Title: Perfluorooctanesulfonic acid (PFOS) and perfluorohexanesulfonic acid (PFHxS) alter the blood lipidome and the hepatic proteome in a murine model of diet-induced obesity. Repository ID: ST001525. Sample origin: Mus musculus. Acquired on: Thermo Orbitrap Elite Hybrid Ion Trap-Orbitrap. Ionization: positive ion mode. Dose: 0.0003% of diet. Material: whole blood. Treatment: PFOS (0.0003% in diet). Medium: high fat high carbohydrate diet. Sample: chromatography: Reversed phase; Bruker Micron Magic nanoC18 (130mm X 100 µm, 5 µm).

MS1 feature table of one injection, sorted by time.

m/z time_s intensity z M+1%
670.173 199 1.2e3 - -
653.142 199 1.1e3 - -
873.201 199 1.0e3 - -
1095.257 199 9.5e2 - -
378.939 207 2.1e3 - -
400.968 207 1.5e3 - -
430.888 210 6.4e3 1 10
428.891 210 3.2e3 - -
434.882 210 2.3e3 - -
452.870 210 1.9e3 - -
615.140 211 3.2e3 1 54
414.269 211 2.2e3 - -
450.873 211 1.0e3 - -
541.121 213 1.2e4 1 33
527.069 213 2.6e3 1 32
601.087 213 1.7e3 - -
550.218 213 1.5e3 - -
486.859 220 2.7e3 - -
727.819 220 2.0e3 - -
732.775 220 1.6e3 - -
406.924 220 1.5e3 - -
394.831 220 1.0e3 - -
424.897 226 2.6e3 - -
430.914 226 1.4e3 - -
430.853 227 1.8e3 - -
436.890 230 2.0e3 - -
560.872 230 1.7e3 - -
364.974 230 1.0e3 - -
454.901 234 2.2e3 - -
375.053 252 1.0e3 - -
430.888 264 9.8e3 1 11
428.891 264 5.4e3 - -
434.882 265 3.4e3 - -
454.867 265 1.7e3 - -
616.139 271 1.6e3 1 64
687.200 271 1.5e3 - -
464.150 271 9.7e2 - -
684.203 273 9.9e3 1 46
758.222 273 2.3e3 1 73
425.287 273 2.3e3 - -
452.870 273 2.0e3 - -
689.158 273 1.6e3 - -
450.873 273 1.1e3 - -
582.103 275 1.2e3 - -
550.217 277 1.4e3 1 46
557.095 277 9.5e2 - -
686.199 279 3.0e3 - -
815.214 288 1.4e4 1 68
1072.307 288 1.1e4 1 84
1037.270 288 9.4e3 1 95
1111.288 288 7.0e3 1 111
855.206 288 5.3e3 1 85
1186.308 288 5.0e3 1 85
834.220 288 4.5e3 1 81
924.270 288 4.3e3 1 80
1260.327 288 4.1e3 1 78
1146.326 288 4.0e3 1 106
963.252 288 3.9e3 1 84
1185.307 288 3.8e3 - -
998.288 288 3.7e3 1 93
1220.345 288 3.6e3 1 119
1259.326 288 3.2e3 - -
889.232 288 3.1e3 - -
890.233 288 2.9e3 - -
1128.315 288 2.9e3 1 105
1294.363 288 2.8e3 1 127
799.183 288 2.3e3 1 76
819.210 288 1.5e3 - -
892.231 288 1.3e3 - -
908.238 288 9.8e2 - -
776.232 291 2.5e3 - -
1077.262 291 2.0e3 1 89
839.175 291 1.1e3 1 56
436.590 291 1.0e3 - -
547.618 291 9.7e2 - -
1080.261 291 9.5e2 1 64
972.673 293 1.1e3 - -
764.667 294 2.3e3 - -
502.787 294 2.0e3 - -
737.729 294 1.1e3 - -
891.231 296 1.9e3 - -
702.213 296 1.9e3 - -
521.119 296 1.8e3 - -
595.137 296 1.7e3 - -
436.090 296 1.6e3 - -
448.099 296 1.5e3 - -
742.685 296 1.4e3 2 104
660.682 296 1.3e3 - -
669.156 296 1.1e3 - -
628.195 296 9.8e2 - -
518.752 296 9.8e2 - -
817.211 298 7.6e3 - -
777.233 298 1.6e3 - -
622.736 299 1.3e3 - -
884.616 299 1.1e3 - -
818.211 304 4.3e3 - -
799.183 304 2.5e3 - -
1079.261 304 1.4e3 - -
801.181 304 1.3e3 1 55
1116.285 304 1.1e3 - -
858.204 306 1.5e3 - -
778.231 314 1.2e3 - -
786.649 317 1.2e3 - -
815.214 322 1.2e4 - -
851.251 322 1.1e4 - -
1038.270 322 4.5e3 - -
430.888 335 7.5e3 1 11
428.891 335 4.2e3 - -
644.718 335 4.1e3 - -
434.882 335 2.8e3 - -
540.733 335 2.2e3 - -
452.870 335 1.9e3 - -
454.867 335 1.7e3 - -
450.873 335 9.8e2 - -
924.270 339 2.3e3 - -
1187.307 339 2.2e3 - -
524.768 340 4.4e3 - -
546.750 340 4.0e3 - -
666.699 340 3.0e3 - -
688.681 340 2.5e3 - -
404.819 340 2.5e3 - -
726.628 340 2.1e3 - -
682.665 340 2.0e3 - -
710.664 340 1.8e3 - -
548.726 340 1.4e3 - -
808.631 340 1.3e3 - -
646.714 340 1.3e3 - -
577.680 340 1.2e3 - -
824.596 340 1.0e3 - -
816.214 344 8.6e3 - -
853.249 344 4.5e3 - -
1039.269 344 4.3e3 - -
376.259 353 1.3e3 - -
874.576 354 1.0e3 - -
732.646 354 9.9e2 - -
799.183 360 1.2e3 - -
522.113 364 1.4e3 - -
413.057 364 9.5e2 - -
584.697 368 2.6e3 - -
562.715 368 2.6e3 - -
568.732 368 2.2e3 - -
704.646 368 1.7e3 - -
420.784 368 1.6e3 - -
548.726 368 1.3e3 - -
1072.307 370 1.1e4 1 92
1038.270 370 7.1e3 1 78
1112.289 370 5.8e3 1 72
855.206 370 5.4e3 1 67
1111.288 370 5.0e3 - -
834.220 370 4.9e3 1 71
1222.345 370 4.9e3 1 49
998.288 370 4.1e3 1 70
924.269 370 4.1e3 1 87
1147.326 370 3.8e3 1 84
1220.344 370 3.7e3 1 106
1146.326 370 3.3e3 - -
1187.307 370 3.2e3 1 72
889.232 370 2.7e3 1 73
1260.327 370 2.5e3 1 113
1294.363 370 2.4e3 1 128
1128.315 370 2.3e3 1 109
1259.325 370 1.8e3 - -
852.230 370 1.7e3 - -
1077.262 370 1.4e3 - -
442.766 370 1.4e3 - -
801.181 370 1.0e3 - -
815.214 373 1.2e4 1 71
1037.270 373 6.1e3 - -
776.232 373 3.2e3 1 59
963.251 373 2.7e3 1 86
1185.307 373 2.7e3 1 98
702.213 373 1.1e3 - -
436.089 373 1.1e3 2 73
395.080 379 2.4e3 - -
527.069 379 2.3e3 - -
447.123 380 4.8e3 - -
601.087 380 1.6e3 1 54
506.086 382 3.8e3 - -
436.879 385 1.3e3 - -
492.052 388 1.0e3 - -
850.251 390 1.1e4 1 74
816.214 390 6.1e3 1 72
1038.270 390 2.8e3 - -
543.117 390 2.6e3 1 37
1111.288 390 2.5e3 - -
836.216 390 1.6e3 - -
1260.327 390 1.2e3 - -
654.125 390 1.2e3 - -
856.207 392 2.1e3 - -
1188.306 392 1.3e3 - -
1128.315 392 9.6e2 - -
596.132 395 1.9e3 1 45
469.081 395 1.1e3 - -
481.154 397 1.1e3 - -
1037.270 399 4.6e3 - -
1074.306 399 4.3e3 1 68
855.207 399 3.2e3 - -
1112.289 399 2.7e3 1 105
1040.268 399 2.4e3 - -
857.203 399 2.0e3 - -
1148.326 399 2.0e3 - -
776.232 399 1.8e3 - -
1220.344 399 1.8e3 - -
1261.325 399 1.7e3 - -
999.289 399 1.7e3 1 78
890.233 399 1.6e3 - -
1187.307 399 1.5e3 - -
965.250 399 1.5e3 1 65
777.233 399 1.4e3 - -
1222.345 399 1.4e3 1 82
852.230 399 1.2e3 1 72
702.213 399 1.1e3 1 57
1259.328 399 1.0e3 - -
799.182 399 1.0e3 - -
726.628 405 1.9e3 - -
732.646 405 1.2e3 - -
430.888 407 1.0e4 - -
432.885 407 9.7e3 - -
428.891 407 6.0e3 - -
434.882 407 3.9e3 - -
452.870 407 2.2e3 - -
450.873 407 1.2e3 - -
426.801 408 1.7e3 - -
590.714 411 3.1e3 - -
669.675 411 1.4e3 - -
675.692 414 1.7e3 - -
710.664 414 1.3e3 - -
874.577 414 1.0e3 - -
666.699 416 1.4e3 - -
817.624 416 9.9e2 - -
682.665 416 9.8e2 - -
430.888 419 1.9e4 1 10
428.891 419 8.8e3 - -
434.883 419 6.0e3 1 13
452.870 419 4.5e3 - -
454.867 419 3.7e3 - -
450.873 419 2.5e3 - -
456.864 419 1.4e3 - -
394.301 419 9.9e2 - -
584.758 424 1.3e3 - -
578.741 429 2.0e3 - -
442.766 429 1.3e3 - -
533.761 429 1.3e3 - -
527.744 429 9.8e2 - -
636.760 429 9.7e2 - -
850.251 437 6.6e3 - -
889.232 437 1.4e3 - -
430.853 443 1.0e3 - -
663.718 443 9.5e2 - -
448.783 447 2.8e3 - -
476.842 447 1.3e3 - -
566.888 447 1.2e3 - -
572.784 449 1.5e3 - -
708.759 449 1.2e3 - -
442.827 449 1.1e3 - -
653.142 451 1.2e3 1 44
436.810 451 1.1e3 - -
430.888 453 1.4e4 - -
432.885 453 1.1e4 - -
428.891 453 5.8e3 - -
434.882 453 4.6e3 - -
452.870 453 2.4e3 - -
454.867 453 2.2e3 - -
436.879 453 9.5e2 - -
999.288 456 9.9e2 - -
834.220 457 9.9e2 1 78
1072.306 459 1.7e3 - -
1075.306 459 9.7e2 - -
838.778 473 1.1e3 - -
657.762 476 1.2e3 - -
669.735 495 1.4e3 - -
449.121 505 1.2e3 - -
430.888 514 1.4e4 1 11
428.891 514 7.6e3 - -
434.882 514 5.0e3 - -
452.870 514 4.5e3 - -
454.867 514 3.8e3 - -
450.873 514 2.0e3 - -
392.288 514 1.5e3 - -
394.301 514 1.5e3 - -
436.879 514 1.3e3 - -
469.329 514 9.7e2 - -
850.250 521 3.0e3 - -
436.870 523 2.5e3 1 22
430.853 523 2.0e3 - -
618.830 523 1.5e3 - -
624.847 523 1.5e3 - -
760.822 523 1.2e3 - -
432.885 526 1.1e4 - -
428.891 526 6.2e3 - -
434.882 526 4.3e3 - -
452.870 526 3.7e3 - -
454.867 526 3.2e3 - -
431.892 526 1.4e3 - -
884.731 529 9.6e2 - -
851.756 542 9.7e2 - -
430.888 544 1.9e4 1 8
428.891 544 9.0e3 1 12
434.882 544 6.5e3 - -
452.870 544 5.2e3 - -
454.867 544 4.7e3 - -
450.873 544 3.0e3 - -
436.879 544 1.5e3 - -
657.762 544 1.1e3 - -
618.830 547 1.9e3 - -
703.807 547 1.2e3 - -
624.847 547 1.0e3 - -
799.754 554 1.3e3 - -
452.881 556 2.8e3 - -
663.779 556 1.6e3 1 45
715.781 556 1.1e3 - -
974.753 557 1.2e3 1 59
494.829 559 9.9e2 - -
852.249 560 1.4e3 - -
929.772 560 1.3e3 - -
606.825 562 1.1e3 - -
974.812 563 1.1e3 - -
708.819 566 2.1e3 - -
787.780 566 1.7e3 1 31
470.850 566 1.2e3 - -
515.831 566 1.1e3 - -
651.805 567 2.2e3 - -
714.776 567 1.4e3 - -
742.800 567 1.3e3 - -
527.804 567 1.2e3 - -
630.804 567 1.1e3 - -
600.868 567 9.5e2 - -
844.794 569 1.7e3 1 64
578.801 569 1.6e3 - -
612.782 569 1.1e3 - -
980.770 569 1.0e3 - -
793.737 569 1.0e3 - -
572.845 570 2.6e3 - -
657.822 570 2.5e3 1 28
521.848 570 2.3e3 - -
702.802 570 2.3e3 - -
793.797 570 2.1e3 - -
787.840 570 2.0e3 - -
838.777 570 1.5e3 1 50
476.842 570 1.3e3 - -
709.824 570 1.3e3 - -
736.783 570 1.1e3 - -
968.796 570 1.1e3 - -
566.828 572 2.6e3 - -
923.755 572 1.3e3 - -
923.816 572 1.3e3 - -
917.798 572 1.2e3 - -
736.843 572 1.2e3 - -
385.873 572 1.0e3 - -
365.105 574 3.9e3 1 15
653.143 574 1.1e3 - -
597.152 581 1.0e3 - -
872.818 584 9.8e2 - -
436.879 587 1.1e3 - -
375.077 587 1.0e3 - -
430.888 589 1.4e4 - -
452.870 589 5.7e3 - -
454.867 589 4.1e3 - -
450.873 589 2.9e3 - -
456.864 589 1.4e3 - -
374.102 592 2.0e3 - -
832.821 595 1.5e3 - -
509.874 595 1.1e3 - -
376.899 595 1.0e3 - -
573.850 596 1.2e3 - -
624.847 596 1.1e3 - -
481.834 596 1.0e3 - -
851.252 605 2.0e3 - -
430.888 614 1.4e4 - -
432.885 614 1.1e4 - -
452.870 614 4.6e3 - -
454.867 614 4.0e3 - -
456.864 614 1.8e3 - -
759.222 614 1.5e3 - -
760.219 614 1.4e3 - -
449.114 616 3.9e3 - -
686.199 616 3.5e3 - -
689.158 616 1.3e3 - -
581.102 618 2.6e3 - -
580.105 628 3.8e3 - -
601.087 628 1.8e3 - -
442.301 628 1.0e3 - -
544.118 628 1.0e3 - -
394.301 631 2.4e3 1 11
358.071 631 1.7e3 - -
507.101 635 2.0e3 - -
492.052 635 1.3e3 - -
430.888 636 1.4e4 - -
393.083 636 1.4e4 - -
432.885 636 1.3e4 1 11
393.297 636 1.0e4 - -
579.106 636 9.0e3 - -
428.891 636 7.5e3 - -
452.870 636 7.2e3 - -
522.135 636 5.4e3 - -
454.867 636 5.2e3 - -
450.873 636 3.8e3 - -
441.298 636 3.7e3 - -
425.287 636 2.5e3 1 28
456.864 636 2.0e3 - -
